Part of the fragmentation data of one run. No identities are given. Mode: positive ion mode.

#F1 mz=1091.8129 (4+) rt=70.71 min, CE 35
637.7640:23 719.3466:39 749.0220:27 835.6163:40 848.7069:27 875.4321:100 889.9728:10 899.6884:59 929.7603:15 977.5996:19 978.9437:22 991.4911:95 1047.8016:47 1063.6501:57 1064.7808:25 1067.2371:23 1071.2423:11 1073.5024:60 1075.9692:23

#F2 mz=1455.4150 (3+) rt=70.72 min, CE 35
590.3008:17 1015.6276:16 1053.0294:16 1116.7822:17 1166.5417:18 1319.6022:19 1335.8765:31 1384.5066:41 1385.1969:21 1393.8945:100 1412.2294:57 1433.4020:25 1499.1024:19 1516.2839:15 1564.4713:25 1581.0068:23 1581.9197:14 1628.8541:21 1649.4896:23 1654.1246:14 1658.8038:37 1694.4784:14 1715.3724:57 1790.2750:22 1808.1591:18 1822.6071:18 1863.1481:18 1970.7859:16

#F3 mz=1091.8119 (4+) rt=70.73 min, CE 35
1022.8887:10 1059.4391:100 1060.4508:17 1066.6143:9 1073.0027:15 1075.6910:6 1105.6711:19 1106.8289:6 1143.6799:38 1166.8854:8 1192.8593:25 1221.9784:9 1279.7307:7 1308.7819:8 1314.3878:43 1325.9886:6 1329.5505:6 1336.4923:10 1362.7460:15 1363.3997:37 1393.2932:29 1394.3143:16 1406.3593:11 1412.3517:28 1714.4523:13 1715.3811:8 1788.5607:12 1832.2008:8

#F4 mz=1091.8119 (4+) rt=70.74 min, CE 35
612.7026:33 629.6749:67 647.4567:21 749.4034:28 750.6030:30 835.6283:12 847.6246:49 850.6816:35 853.8677:56 869.9696:26 906.0410:100 978.6326:17 995.6078:32 1005.2330:73 1028.3672:15 1047.6086:43 1064.0464:21 1068.2048:29 1072.1475:14 1073.8575:19 1074.4961:19 1263.9810:23 1318.9476:39

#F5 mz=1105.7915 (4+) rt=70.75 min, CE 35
954.2667:8 998.2030:9 1060.7325:12 1063.9661:9 1065.3374:7 1068.2089:15 1072.6345:21 1083.3094:10 1086.8064:22 1088.2544:23 1089.6833:14 1092.5840:16 1276.9852:7 1286.7412:13 1319.2303:8 1324.1844:11 1324.8490:47 1330.0161:23 1330.6791:88 1353.4386:17 1362.5326:18 1368.0206:13 1368.7117:21 1386.1919:7 1391.5614:43 1392.3710:8 1396.5658:8 1397.5292:100

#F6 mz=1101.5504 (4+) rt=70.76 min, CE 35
939.3098:3 994.1816:8 1017.1982:3 1054.8057:4 1068.4280:3 1084.3284:5 1088.4045:5 1157.6694:4 1163.5088:4 1169.2804:6 1205.7527:5 1211.6200:7 1212.3036:8 1292.9036:5 1319.4301:28 1325.2904:86 1357.6586:8 1363.0006:16 1363.7218:4 1386.0621:9 1386.8536:24 1391.7119:6 1392.3226:100

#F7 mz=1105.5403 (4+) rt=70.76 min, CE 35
998.2208:8 1059.4208:13 1060.8210:8 1063.8096:8 1064.5405:10 1065.6420:13 1067.9769:18 1072.3688:24 1082.8567:9 1087.0845:11 1088.3116:8 1089.9406:7 1092.0750:12 1133.9415:8 1254.0659:11 1286.3777:14 1318.6368:10 1324.4065:42 1325.1456:9 1330.3773:100 1331.6110:7 1353.4266:18 1362.8008:17 1368.3087:27 1385.4856:6 1391.5974:39 1396.8672:36 1397.6307:90

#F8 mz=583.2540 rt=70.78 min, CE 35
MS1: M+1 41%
280.2546:8 304.1477:18 342.2545:7 343.2426:4 356.2102:5 358.2681:5 366.2079:6 374.2020:5 384.2344:5 387.2810:3 402.2501:100 403.2885:16 404.3203:5 510.3451:8 511.4025:8 521.3323:7 539.3117:12 547.3724:4 555.3654:16 565.3564:28 566.3867:8 567.3638:5 568.3616:9

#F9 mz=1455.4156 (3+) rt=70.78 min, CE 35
964.8516:37 1053.7911:24 1130.0732:18 1206.2550:22 1280.7495:27 1336.7620:17 1337.5370:25 1374.5745:28 1375.3729:19 1384.9609:37 1393.0361:100 1407.1017:30 1411.8579:24 1417.4269:17 1420.5482:27 1436.1521:36 1515.9923:22 1516.9304:22 1555.7323:30 1581.7853:47 1600.0902:30 1640.4545:40 1648.8053:48 1675.5881:21 1714.8119:24 1831.6199:18 1932.3479:21 1961.6653:49

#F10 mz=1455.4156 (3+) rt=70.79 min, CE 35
927.8492:100 979.6058:14 1054.3292:15 1258.1453:14 1294.7527:18 1391.3579:19 1428.5598:49 1437.9569:8 1636.1786:30

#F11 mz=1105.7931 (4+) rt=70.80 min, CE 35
998.2330:18 1058.5393:9 1061.5891:9 1063.9849:10 1065.8608:22 1068.1504:25 1072.6926:48 1083.9714:10 1086.6122:19 1088.0424:19 1089.7509:14 1091.8969:12 1216.6737:10 1286.3777:20 1298.4316:13 1319.2418:9 1324.7428:59 1329.7213:15 1330.5116:100 1353.6437:18 1362.9094:14 1367.7834:13 1368.5150:20 1385.7758:8 1391.3688:33 1392.0182:48 1397.1246:74 1397.8640:62

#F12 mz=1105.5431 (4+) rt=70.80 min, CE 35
993.7279:10 998.1285:16 1010.4946:6 1036.1023:7 1039.5862:7 1059.4370:11 1065.5040:17 1068.0651:11 1072.6743:35 1080.6931:7 1086.3931:10 1088.1283:18 1089.2136:15 1092.5486:9 1201.0304:9 1205.5681:7 1216.9351:8 1286.3783:21 1318.5759:7 1324.6346:36 1329.7867:24 1330.5295:73 1353.4801:26 1362.9564:10 1368.5663:16 1382.4032:8 1391.4293:39 1397.3878:100

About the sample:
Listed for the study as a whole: Petroselinum crispum, blank sample
MS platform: LTQ-FT (Thermo Fisher Scientific)
Run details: tissue: shoot; cultivar: Paramount; organism: Petroselinum crispum; treatment: cultivation shelf grown
Data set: LC-MS analysis of parsley
Repository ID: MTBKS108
